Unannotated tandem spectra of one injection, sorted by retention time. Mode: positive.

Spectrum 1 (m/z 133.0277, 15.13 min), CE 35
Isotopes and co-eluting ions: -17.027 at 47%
- [72.0815]=999
- [79.0513]=487
- [97.9080]=499

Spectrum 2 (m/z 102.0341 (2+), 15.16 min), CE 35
- [56.9655]=436
- [58.0659]=79
- [59.0611]=53
- [60.0563]=43
- [60.9584]=999
- [67.5106]=158
- [70.0133]=64
- [74.0608]=218
- [74.0970]=131
- [76.5157]=148
- [79.0184]=504
- [79.5202]=57
- [84.0449]=95
- [88.0237]=321
- [90.5264]=104
- [97.0081]=102
- [99.5315]=48
- [120.0321]=46

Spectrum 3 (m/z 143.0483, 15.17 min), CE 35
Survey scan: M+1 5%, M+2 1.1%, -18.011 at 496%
- [60.9513]=114
- [60.9583]=78
- [79.0198]=69
- [95.0496]=83
- [103.9705]=71
- [114.1156]=69
- [117.0506]=75
- [118.0351]=108
- [119.9879]=420
- [119.9948]=68
- [120.0238]=234
- [120.0326]=89
- [136.0455]=214
- [137.9982]=999

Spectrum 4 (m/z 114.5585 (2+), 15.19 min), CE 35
- [55.0550]=98
- [66.1156]=71
- [69.0706]=122
- [70.0658]=110
- [71.0692]=81
- [72.0815]=999
- [75.4686]=69
- [79.0548]=181
- [96.0812]=180
- [97.0654]=100
- [97.0844]=97
- [98.0968]=126
- [123.6471]=82
- [132.9661]=106
- [150.9764]=267
- [168.9872]=111
- [220.5587]=109
- [220.5714]=114

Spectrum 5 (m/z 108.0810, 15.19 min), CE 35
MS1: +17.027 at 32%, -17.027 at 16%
- [81.0532]=19
- [108.0811]=999

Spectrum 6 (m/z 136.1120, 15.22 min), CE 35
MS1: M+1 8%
- [121.0888]=20
- [136.1122]=999

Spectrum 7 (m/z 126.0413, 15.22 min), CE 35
- [85.0515]=136
- [100.0249]=131
- [101.0254]=796
- [102.0224]=832
- [103.0257]=676
- [109.0053]=505
- [119.0355]=572
- [120.0144]=242
- [120.0327]=542
- [121.0150]=999
- [121.0358]=523
- [124.0414]=114
- [126.0410]=101

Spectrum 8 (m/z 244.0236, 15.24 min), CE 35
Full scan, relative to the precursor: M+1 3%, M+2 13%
- [82.0143]=60
- [100.0248]=384
- [118.0352]=248
- [141.0511]=14
- [161.9711]=15
- [179.9812]=448
- [197.9918]=999
- [202.9972]=148
- [214.9557]=18
- [215.9565]=111
- [221.0077]=179
- [232.9668]=16
- [233.9670]=100
- [238.9347]=29
- [238.9724]=101
- [244.0237]=21

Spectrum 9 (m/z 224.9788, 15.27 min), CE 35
- [70.0658]=40
- [96.0813]=200
- [127.0391]=46
- [134.9989]=511
- [139.1230]=45
- [153.0094]=485
- [158.0149]=615
- [176.0254]=903
- [178.9470]=352
- [179.0054]=137
- [181.0308]=116
- [196.9576]=373
- [199.0415]=128
- [201.9631]=999
- [202.0212]=56
- [208.1802]=110
- [219.9736]=623
- [224.9789]=118

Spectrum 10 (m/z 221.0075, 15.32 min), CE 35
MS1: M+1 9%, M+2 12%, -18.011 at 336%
- [82.0144]=59
- [100.0248]=363
- [118.0351]=404
- [136.0455]=170
- [156.9809]=64
- [161.0962]=46
- [162.0996]=110
- [174.9386]=89
- [174.9920]=59
- [179.9811]=505
- [192.9489]=141
- [194.9404]=80
- [197.9548]=40
- [197.9918]=999
- [202.9970]=105
- [215.9654]=40
- [216.0025]=268
- [221.0074]=166

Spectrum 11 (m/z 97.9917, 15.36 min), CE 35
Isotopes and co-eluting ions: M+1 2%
- [56.9656]=999
- [74.9760]=13

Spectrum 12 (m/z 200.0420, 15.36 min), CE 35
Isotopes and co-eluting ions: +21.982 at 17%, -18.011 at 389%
- [57.0706]=173
- [63.9851]=150
- [64.0522]=149
- [75.1004]=247
- [95.0861]=165
- [121.0576]=136
- [132.9659]=222
- [135.9998]=485
- [150.9762]=272
- [152.0214]=132
- [154.0104]=546
- [159.0157]=528
- [163.0727]=134
- [168.9868]=209
- [177.0261]=999
- [184.9065]=139
- [194.9246]=799
- [194.9867]=333

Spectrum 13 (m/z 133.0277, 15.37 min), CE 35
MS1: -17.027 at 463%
- [53.9481]=382
- [65.0344]=396
- [72.0815]=999
- [111.0050]=369

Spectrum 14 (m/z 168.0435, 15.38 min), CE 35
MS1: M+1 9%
- [84.0120]=63
- [100.0249]=29
- [101.0254]=30
- [102.0223]=781
- [104.0016]=30
- [119.0356]=24
- [120.0327]=738
- [121.9938]=39
- [122.0119]=278
- [125.0380]=65
- [127.0175]=40
- [140.0038]=42
- [140.0224]=154
- [143.0486]=70
- [145.0277]=999
- [163.0203]=95
- [163.0382]=433
- [168.0435]=113

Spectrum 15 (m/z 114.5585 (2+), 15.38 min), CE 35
- [55.0550]=81
- [59.2389]=54
- [69.0705]=206
- [70.0659]=106
- [72.0815]=999
- [75.4363]=58
- [79.0548]=214
- [82.4252]=56
- [85.0766]=58
- [96.0813]=123
- [97.0651]=70
- [98.0968]=121
- [132.9658]=163
- [150.9763]=406
- [168.9873]=112
- [184.9040]=64
- [203.2965]=77
- [221.0403]=149

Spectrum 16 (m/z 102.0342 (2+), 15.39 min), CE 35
- [56.9655]=424
- [58.0660]=86
- [60.9584]=999
- [67.5105]=118
- [69.2366]=53
- [70.0132]=47
- [74.0607]=268
- [74.0970]=177
- [76.5158]=119
- [79.0184]=399
- [84.0449]=104
- [88.0237]=288
- [90.5263]=80
- [97.0081]=160
- [99.5317]=56
- [111.7828]=37
- [118.7244]=39
- [120.0236]=39

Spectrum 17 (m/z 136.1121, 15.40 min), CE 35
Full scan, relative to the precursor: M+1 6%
- [121.0888]=22
- [136.1121]=999

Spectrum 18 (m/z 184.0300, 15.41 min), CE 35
- [60.0815]=151
- [86.0970]=731
- [117.0512]=179
- [118.0353]=111
- [119.9879]=329
- [125.0000]=499
- [135.0618]=138
- [136.0457]=149
- [136.9965]=177
- [137.9979]=999
- [143.0036]=82
- [143.0299]=99
- [155.0068]=208
- [156.0078]=530
- [161.0136]=247
- [161.0406]=281
- [179.0240]=286
- [179.0511]=114

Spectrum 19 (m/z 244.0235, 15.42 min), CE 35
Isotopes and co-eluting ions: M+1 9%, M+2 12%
- [82.0144]=55
- [100.0247]=346
- [118.0351]=263
- [123.0406]=19
- [161.9708]=11
- [179.9811]=384
- [197.9917]=999
- [202.9972]=177
- [214.9557]=32
- [215.9564]=144
- [221.0077]=190
- [226.1799]=18
- [232.9664]=27
- [233.9669]=134
- [237.9712]=16
- [238.9344]=43
- [238.9723]=122
- [244.0238]=21

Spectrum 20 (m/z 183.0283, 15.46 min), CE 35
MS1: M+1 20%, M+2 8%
- [110.0715]=37
- [117.9812]=13
- [117.9904]=17
- [118.9859]=34
- [118.9915]=29
- [134.9989]=25
- [135.9916]=24
- [135.9999]=52
- [136.9963]=760
- [153.0093]=41
- [154.0099]=39
- [155.0068]=999
- [160.0122]=316
- [166.1337]=17
- [176.0255]=14
- [177.0258]=14
- [178.0227]=502
- [183.0281]=33

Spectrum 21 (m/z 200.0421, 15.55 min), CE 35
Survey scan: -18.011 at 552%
- [74.0971]=122
- [95.9689]=101
- [110.9480]=107
- [124.8494]=108
- [132.9659]=144
- [134.9991]=126
- [135.9999]=424
- [150.9767]=343
- [152.9739]=238
- [154.0106]=491
- [159.0159]=448
- [168.9871]=134
- [177.0263]=999
- [194.9245]=846
- [194.9871]=363
- [196.2283]=114

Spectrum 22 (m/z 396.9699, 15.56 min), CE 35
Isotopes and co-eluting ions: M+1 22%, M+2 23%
- [56.9905]=443
- [64.0817]=860
- [130.1369]=560
- [192.9898]=600
- [226.9223]=644
- [275.9302]=999

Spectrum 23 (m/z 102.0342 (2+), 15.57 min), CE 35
- [56.0501]=46
- [56.9655]=448
- [58.0659]=38
- [60.9584]=999
- [67.5106]=172
- [72.8777]=42
- [74.0607]=204
- [74.0970]=136
- [76.5157]=58
- [79.0184]=468
- [84.0450]=71
- [88.0237]=292
- [97.0079]=141
- [97.0289]=61
- [99.5314]=41
- [120.0239]=39
- [120.0331]=58
- [162.7254]=39

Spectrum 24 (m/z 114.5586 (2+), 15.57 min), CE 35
- [58.0659]=67
- [69.0706]=156
- [70.0658]=79
- [72.0815]=999
- [75.4443]=59
- [79.0549]=282
- [86.0845]=86
- [96.0813]=245
- [97.0847]=90
- [98.0968]=164
- [130.4219]=66
- [132.9660]=133
- [150.9762]=386
- [168.9871]=118
- [174.0048]=59
- [189.3467]=63
- [203.5212]=69
- [220.8508]=112

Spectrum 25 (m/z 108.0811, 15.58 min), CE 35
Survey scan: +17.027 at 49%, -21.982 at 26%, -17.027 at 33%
- [52.8824]=19
- [53.1609]=17
- [55.7145]=22
- [57.6873]=18
- [62.3070]=18
- [65.6093]=20
- [66.6678]=22
- [66.6855]=19
- [69.4467]=21
- [72.4384]=25
- [72.4610]=21
- [72.4631]=21
- [72.5526]=19
- [72.8298]=17
- [73.9429]=18
- [75.5705]=22
- [90.8261]=22
- [108.0811]=999

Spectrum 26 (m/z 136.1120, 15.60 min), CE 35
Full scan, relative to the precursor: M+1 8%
- [121.0886]=18
- [136.1121]=999

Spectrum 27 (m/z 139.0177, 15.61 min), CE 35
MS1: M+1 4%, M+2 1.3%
- [51.0004]=70
- [53.0635]=62
- [56.9656]=999
- [62.0794]=59
- [62.9356]=62
- [97.9915]=155
- [116.0022]=100
- [134.0125]=78

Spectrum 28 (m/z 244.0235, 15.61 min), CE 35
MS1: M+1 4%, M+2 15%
- [82.0144]=41
- [100.0247]=341
- [118.0351]=264
- [123.0407]=20
- [141.0507]=17
- [179.9811]=415
- [197.9460]=15
- [197.9917]=999
- [202.9970]=199
- [214.9550]=39
- [215.9563]=186
- [221.0076]=243
- [232.9662]=28
- [233.9668]=170
- [237.9716]=12
- [238.9343]=69
- [238.9724]=159
- [244.0239]=40

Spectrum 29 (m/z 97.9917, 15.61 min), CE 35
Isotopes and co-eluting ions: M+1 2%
- [56.9655]=999
- [74.9761]=12

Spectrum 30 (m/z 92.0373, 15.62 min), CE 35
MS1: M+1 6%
- [52.0190]=999
- [64.2393]=81
- [65.0267]=151
- [66.6846]=75
- [66.7996]=76
- [68.6853]=71
- [69.5278]=87
- [69.5554]=67
- [72.5203]=79
- [78.9364]=83
- [81.3565]=80

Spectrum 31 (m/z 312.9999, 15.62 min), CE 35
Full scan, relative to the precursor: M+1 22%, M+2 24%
- [79.9045]=88
- [91.0547]=999
- [114.0392]=83
- [134.9988]=122
- [135.1442]=85
- [141.8264]=85
- [149.0232]=337
- [153.0098]=137
- [158.0149]=282
- [176.0254]=428
- [177.8192]=84
- [181.0309]=105
- [199.7824]=89
- [243.1495]=96
- [270.2484]=107
- [292.0708]=87
- [306.6867]=94
- [306.7131]=94

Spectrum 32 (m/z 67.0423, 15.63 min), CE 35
- [53.5116]=631
- [54.8793]=561
- [57.0061]=563
- [59.1840]=647
- [61.4304]=577
- [61.8461]=494
- [67.0423]=999

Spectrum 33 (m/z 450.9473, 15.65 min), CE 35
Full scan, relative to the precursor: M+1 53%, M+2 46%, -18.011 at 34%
- [75.0703]=634
- [79.0358]=653
- [81.0366]=610
- [107.0098]=711
- [128.0005]=590
- [191.0904]=568
- [207.8638]=669
- [220.1158]=656
- [289.0523]=672
- [331.9367]=999

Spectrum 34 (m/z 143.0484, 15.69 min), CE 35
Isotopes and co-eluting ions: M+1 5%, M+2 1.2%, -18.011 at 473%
- [52.0783]=92
- [60.9513]=177
- [60.9584]=130
- [66.8962]=84
- [79.0598]=87
- [79.0835]=83
- [82.9747]=89
- [119.9879]=356
- [120.0237]=256
- [120.0327]=177
- [126.8910]=77
- [135.0986]=81
- [137.9983]=999

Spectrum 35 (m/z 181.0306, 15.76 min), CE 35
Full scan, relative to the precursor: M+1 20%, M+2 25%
- [116.9885]=45
- [134.9989]=838
- [140.0043]=11
- [153.0094]=999
- [158.0148]=334
- [176.0254]=490
- [181.0309]=33

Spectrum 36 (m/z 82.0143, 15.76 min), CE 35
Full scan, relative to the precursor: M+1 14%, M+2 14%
- [56.9655]=69
- [58.9983]=23
- [62.0244]=40
- [71.0297]=999
- [77.0090]=116
- [80.0350]=234
- [82.0143]=74

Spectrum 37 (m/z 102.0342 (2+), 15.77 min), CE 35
- [56.0502]=60
- [56.9655]=347
- [58.0659]=63
- [59.0611]=66
- [60.9584]=999
- [64.0645]=51
- [67.5105]=168
- [69.5154]=53
- [74.0607]=277
- [74.0971]=108
- [76.5158]=69
- [79.0185]=559
- [79.0980]=50
- [84.0448]=75
- [88.0237]=374
- [90.5264]=65
- [97.0080]=294
- [120.0324]=51

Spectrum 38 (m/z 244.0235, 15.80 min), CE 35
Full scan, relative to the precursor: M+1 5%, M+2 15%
- [82.0143]=47
- [100.0247]=365
- [118.0351]=255
- [179.9810]=412
- [197.9460]=24
- [197.9917]=999
- [202.9970]=180
- [214.8068]=100
- [214.9552]=42
- [215.9562]=166
- [221.0077]=188
- [226.1801]=22
- [232.9662]=33
- [233.9669]=188
- [237.9709]=24
- [238.9343]=83
- [238.9724]=162
- [244.0237]=27

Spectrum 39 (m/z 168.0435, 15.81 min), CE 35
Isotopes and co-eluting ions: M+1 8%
- [84.0119]=63
- [100.0248]=41
- [101.0256]=31
- [102.0223]=787
- [104.0016]=25
- [118.0353]=40
- [119.0359]=29
- [120.0327]=672
- [122.0119]=354
- [125.0383]=66
- [127.0176]=42
- [140.0041]=51
- [140.0222]=151
- [143.0487]=73
- [145.0277]=999
- [163.0203]=99
- [163.0383]=378
- [168.0435]=97

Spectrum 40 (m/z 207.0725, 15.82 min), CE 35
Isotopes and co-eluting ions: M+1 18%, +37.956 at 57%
- [69.9992]=144
- [100.0248]=168
- [102.0222]=290
- [111.9288]=153
- [118.0352]=330
- [143.0301]=999
- [151.1490]=180
- [154.0836]=150
- [161.0404]=176
- [184.0126]=204
- [184.0559]=204
- [198.9706]=201
- [201.9851]=223
- [202.0231]=385

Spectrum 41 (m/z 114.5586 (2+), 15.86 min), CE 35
- [58.0659]=75
- [69.0705]=158
- [69.6457]=63
- [72.0815]=999
- [79.0547]=256
- [86.0845]=75
- [96.0812]=118
- [97.0653]=136
- [97.0845]=82
- [98.0968]=186
- [132.9659]=272
- [140.0854]=65
- [150.9764]=540
- [168.9868]=195
- [180.7619]=66
- [187.1417]=65
- [214.5564]=208
- [214.5694]=479

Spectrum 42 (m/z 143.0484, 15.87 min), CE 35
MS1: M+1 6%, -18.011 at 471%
- [60.9512]=135
- [60.9585]=111
- [72.9601]=81
- [95.0497]=143
- [102.0222]=227
- [106.9646]=82
- [117.0515]=81
- [118.0351]=128
- [119.9880]=409
- [120.0238]=412
- [120.0325]=174
- [136.0453]=143
- [137.9982]=999

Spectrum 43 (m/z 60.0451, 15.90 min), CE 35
- [60.0451]=999
- [60.0582]=276
- [60.0645]=860

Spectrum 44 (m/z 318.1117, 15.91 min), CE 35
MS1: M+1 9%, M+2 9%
- [201.0067]=52
- [219.0172]=98
- [230.0334]=143
- [248.0435]=378
- [254.0330]=229
- [268.0486]=124
- [270.0640]=185
- [272.0435]=149
- [272.0798]=168
- [286.0597]=59
- [288.0751]=156
- [288.9240]=50
- [289.9239]=210
- [290.0905]=807
- [294.9274]=108
- [295.0957]=781
- [313.1064]=999
- [318.1114]=150

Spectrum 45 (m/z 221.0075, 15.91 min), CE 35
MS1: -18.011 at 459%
- [80.0189]=61
- [100.0248]=423
- [118.0352]=387
- [136.0455]=168
- [156.9807]=148
- [162.0993]=257
- [174.9379]=77
- [174.9914]=186
- [179.9810]=491
- [192.9489]=150
- [192.9578]=72
- [192.9893]=118
- [194.9401]=408
- [197.9917]=999
- [202.9976]=117
- [210.9995]=73
- [216.0026]=299
- [221.0073]=127

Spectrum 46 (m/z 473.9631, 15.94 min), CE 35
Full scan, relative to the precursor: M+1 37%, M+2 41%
- [97.0158]=662
- [218.1187]=700
- [226.9283]=726
- [272.9455]=999
- [275.3296]=667
- [280.1022]=720
- [308.7526]=704

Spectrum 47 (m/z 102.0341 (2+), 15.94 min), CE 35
- [56.9656]=389
- [57.0707]=53
- [58.0659]=76
- [60.9584]=999
- [67.5106]=146
- [70.0132]=52
- [73.0303]=54
- [74.0607]=216
- [74.0971]=156
- [76.5158]=121
- [79.0185]=433
- [84.0450]=117
- [88.0237]=289
- [90.5264]=90
- [97.0081]=215
- [99.5317]=107
- [120.0240]=56
- [120.0328]=69

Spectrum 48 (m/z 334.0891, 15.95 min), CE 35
- [65.0823]=48
- [88.0235]=44
- [146.9357]=57
- [214.1152]=49
- [216.9843]=70
- [259.0842]=57
- [286.0415]=97
- [288.0573]=999
- [301.9984]=60
- [304.0533]=50
- [305.9019]=75
- [306.0680]=805
- [311.0732]=116
- [328.9036]=259
- [329.0841]=120

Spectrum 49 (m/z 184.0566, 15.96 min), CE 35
- [60.0815]=135
- [86.0970]=657
- [117.0510]=199
- [118.0351]=172
- [119.9879]=380
- [125.0000]=451
- [135.0615]=164
- [136.0455]=163
- [136.9965]=239
- [137.9978]=999
- [143.0035]=82
- [143.0302]=91
- [155.0068]=331
- [156.0077]=698
- [161.0138]=370
- [161.0408]=321
- [179.0238]=386
- [179.0509]=139

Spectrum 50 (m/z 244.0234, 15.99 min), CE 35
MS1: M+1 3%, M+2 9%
- [82.0144]=37
- [100.0248]=327
- [118.0352]=249
- [156.9650]=15
- [179.9811]=448
- [197.9457]=14
- [197.9918]=999
- [202.9972]=170
- [214.9556]=28
- [215.9564]=159
- [220.9238]=16
- [221.0076]=226
- [226.1798]=26
- [232.9661]=24
- [233.9671]=161
- [238.9348]=64
- [238.9724]=159
- [244.0231]=28

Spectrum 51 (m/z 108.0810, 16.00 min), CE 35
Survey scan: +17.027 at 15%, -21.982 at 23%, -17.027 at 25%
- [80.0341]=18
- [91.8899]=20
- [96.1336]=20
- [98.8763]=18
- [108.0811]=999

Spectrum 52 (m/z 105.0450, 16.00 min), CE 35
- [56.9508]=980
- [63.9775]=900
- [73.0639]=999
- [79.0896]=998

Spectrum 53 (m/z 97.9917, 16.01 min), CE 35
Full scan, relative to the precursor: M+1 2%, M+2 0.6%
- [56.9655]=999
- [74.9760]=13

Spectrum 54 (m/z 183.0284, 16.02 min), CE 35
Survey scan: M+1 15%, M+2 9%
- [110.0715]=19
- [118.9862]=40
- [118.9913]=15
- [134.9988]=22
- [135.9915]=18
- [135.9999]=56
- [136.9963]=818
- [153.0093]=36
- [154.0103]=42
- [155.0068]=999
- [157.0110]=16
- [159.0161]=11
- [160.0122]=326
- [166.1337]=13
- [176.0251]=15
- [177.0262]=17
- [178.0228]=470
- [183.0282]=40

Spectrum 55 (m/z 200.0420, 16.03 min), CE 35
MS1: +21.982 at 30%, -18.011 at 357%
- [76.9286]=110
- [130.9500]=110
- [132.9660]=165
- [134.0126]=129
- [134.9637]=125
- [135.9997]=570
- [150.9761]=264
- [152.9739]=228
- [154.0101]=559
- [159.0157]=538
- [177.0264]=999
- [182.0312]=118
- [194.9249]=330
- [194.9871]=491
- [200.0425]=123

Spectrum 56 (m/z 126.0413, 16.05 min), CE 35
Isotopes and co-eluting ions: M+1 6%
- [77.9236]=99
- [85.0514]=122
- [100.0247]=130
- [101.0252]=589
- [102.0223]=999
- [103.0195]=191
- [103.0257]=659
- [109.0053]=342
- [119.0356]=442
- [120.0144]=113
- [120.0327]=680
- [121.0150]=853
- [121.0358]=606

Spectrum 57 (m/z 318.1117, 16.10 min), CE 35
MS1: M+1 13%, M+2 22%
- [201.0065]=64
- [219.0174]=99
- [230.0327]=110
- [248.0437]=508
- [254.0332]=202
- [268.0490]=66
- [270.0641]=196
- [272.0437]=136
- [272.0800]=146
- [286.0595]=37
- [288.0743]=164
- [289.9238]=151
- [290.0903]=812
- [294.9277]=139
- [295.0957]=737
- [307.9345]=39
- [313.1064]=999
- [318.1127]=145

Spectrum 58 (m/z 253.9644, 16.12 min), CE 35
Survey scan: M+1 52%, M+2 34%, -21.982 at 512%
- [158.9672]=61
- [203.9322]=90
- [209.8084]=77
- [212.9381]=791
- [214.2438]=810
- [230.9486]=999
- [248.9469]=498
- [253.9649]=105

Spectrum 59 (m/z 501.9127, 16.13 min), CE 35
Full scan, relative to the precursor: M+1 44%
- [90.0311]=386
- [144.1596]=418
- [250.9806]=999
- [307.3137]=441
- [333.1781]=439
- [387.8410]=476

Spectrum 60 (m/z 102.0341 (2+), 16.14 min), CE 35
- [56.9656]=440
- [58.0659]=45
- [60.9585]=999
- [63.8728]=47
- [67.5106]=133
- [72.2964]=45
- [74.0607]=224
- [74.0971]=131
- [76.5158]=107
- [79.0185]=586
- [88.0237]=372
- [90.5265]=91
- [97.0080]=273
- [110.3437]=42
- [120.0240]=73
- [120.0326]=51
- [142.1287]=44
- [153.8442]=43

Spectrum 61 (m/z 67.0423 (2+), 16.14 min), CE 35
- [63.7167]=945
- [64.0693]=872
- [71.2611]=854
- [72.5516]=950
- [75.7190]=999
- [82.3541]=848

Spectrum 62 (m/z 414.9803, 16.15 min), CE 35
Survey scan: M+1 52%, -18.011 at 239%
- [53.0469]=241
- [60.8952]=229
- [81.0903]=243
- [92.8603]=237
- [108.9316]=252
- [119.0859]=999
- [178.1129]=266
- [219.7521]=279
- [226.9336]=363
- [251.9796]=632
- [386.8940]=554
- [400.0592]=265

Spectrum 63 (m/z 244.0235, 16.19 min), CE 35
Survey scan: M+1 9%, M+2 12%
- [82.0143]=42
- [100.0248]=359
- [118.0351]=275
- [179.9812]=390
- [197.9460]=20
- [197.9918]=999
- [202.9972]=147
- [214.9559]=31
- [215.9563]=178
- [218.0354]=57
- [221.0078]=205
- [226.1804]=22
- [232.9667]=31
- [233.9667]=212
- [237.9718]=19
- [238.9342]=101
- [238.9725]=175
- [244.0244]=22

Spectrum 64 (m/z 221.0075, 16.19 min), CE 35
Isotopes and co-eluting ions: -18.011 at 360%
- [57.0706]=75
- [82.0145]=84
- [100.0248]=368
- [118.0352]=348
- [136.0454]=196
- [156.9810]=235
- [162.0993]=404
- [174.9917]=388
- [179.9813]=450
- [192.9494]=188
- [192.9897]=211
- [194.9403]=624
- [197.9919]=999
- [211.0002]=189
- [212.9511]=146
- [215.0255]=688
- [216.0027]=180
- [221.0080]=104

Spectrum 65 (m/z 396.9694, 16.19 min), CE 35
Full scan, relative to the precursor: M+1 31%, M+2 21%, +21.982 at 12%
- [50.9815]=398
- [90.9333]=365
- [92.9615]=382
- [192.9888]=649
- [211.0003]=999
- [216.0048]=583
- [234.0162]=945
- [256.1594]=473
- [321.9288]=407
- [323.3804]=488
- [329.9083]=488
- [363.0504]=432
- [370.8976]=425

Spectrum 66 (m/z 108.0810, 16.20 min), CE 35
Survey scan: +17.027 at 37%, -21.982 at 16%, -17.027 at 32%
- [70.9296]=19
- [72.0699]=19
- [76.0378]=18
- [78.8739]=20
- [86.0740]=19
- [108.0811]=999

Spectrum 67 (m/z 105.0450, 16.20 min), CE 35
- [56.0799]=836
- [79.9150]=804
- [83.0427]=999
- [96.9434]=833

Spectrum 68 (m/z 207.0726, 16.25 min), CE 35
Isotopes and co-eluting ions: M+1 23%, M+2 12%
- [100.0248]=335
- [102.0222]=188
- [112.9857]=139
- [118.0351]=208
- [120.0145]=208
- [122.0664]=128
- [143.0303]=999
- [145.0214]=135
- [161.0406]=289
- [198.9716]=217
- [201.9853]=171

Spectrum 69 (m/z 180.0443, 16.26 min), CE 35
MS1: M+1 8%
- [116.9885]=51
- [134.9989]=862
- [153.0095]=999
- [158.0149]=315
- [176.0255]=488

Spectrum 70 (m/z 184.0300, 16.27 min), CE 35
- [60.0815]=75
- [86.0970]=521
- [117.0512]=175
- [118.0353]=133
- [119.9878]=243
- [124.9999]=340
- [135.0615]=212
- [136.0455]=99
- [136.9963]=243
- [137.9977]=999
- [143.0301]=69
- [155.0066]=256
- [156.0078]=735
- [161.0138]=307
- [161.0408]=353
- [178.0229]=94
- [179.0238]=351
- [179.0511]=110

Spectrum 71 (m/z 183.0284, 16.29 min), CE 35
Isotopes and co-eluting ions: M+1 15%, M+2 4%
- [110.0716]=20
- [118.9861]=35
- [118.9912]=13
- [134.9987]=28
- [135.9916]=18
- [135.9999]=42
- [136.9963]=823
- [153.0093]=36
- [154.0101]=47
- [155.0067]=999
- [157.0114]=12
- [158.0146]=11
- [160.0122]=322
- [166.1337]=12
- [176.0252]=17
- [177.0257]=15
- [178.0228]=513
- [183.0283]=29

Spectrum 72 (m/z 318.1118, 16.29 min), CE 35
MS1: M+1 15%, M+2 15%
- [201.0069]=66
- [219.0169]=102
- [230.0331]=120
- [248.0437]=470
- [254.0328]=241
- [268.0489]=81
- [270.0643]=215
- [272.0439]=158
- [272.0795]=185
- [286.0594]=69
- [288.0746]=197
- [289.9234]=175
- [290.0904]=744
- [294.9279]=104
- [295.0957]=730
- [307.9354]=47
- [313.1064]=999
- [318.1121]=144

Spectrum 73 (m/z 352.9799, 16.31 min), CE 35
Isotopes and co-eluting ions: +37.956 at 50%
- [54.8930]=215
- [60.0558]=224
- [97.0645]=229
- [175.7882]=286
- [192.9899]=999
- [211.0003]=914
- [215.0894]=253
- [216.0057]=936
- [234.0155]=725
- [239.0215]=481
- [285.7906]=301
- [313.0731]=242
- [322.1014]=248
- [326.8855]=340

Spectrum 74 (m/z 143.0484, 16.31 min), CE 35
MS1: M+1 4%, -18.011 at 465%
- [60.9583]=195
- [63.9952]=87
- [95.0494]=183
- [97.0082]=110
- [100.0246]=103
- [102.0222]=184
- [108.1243]=95
- [109.0124]=88
- [118.0353]=94
- [119.0462]=92
- [119.9878]=351
- [120.0236]=445
- [120.0324]=87
- [136.0456]=223
- [137.9981]=999
- [141.0319]=79

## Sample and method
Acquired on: Q Exactive
Time: 96 hours
Setting: Puget Sound seawater, 8 m depth, summer
Dose: 90 nM
Treatment: 13C7,15N-labelled homarine
Latitude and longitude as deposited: 48.15 N, 123.01 W
Material: marine particulate matter on filter
Method: HILIC positive mode DDA
Dataset: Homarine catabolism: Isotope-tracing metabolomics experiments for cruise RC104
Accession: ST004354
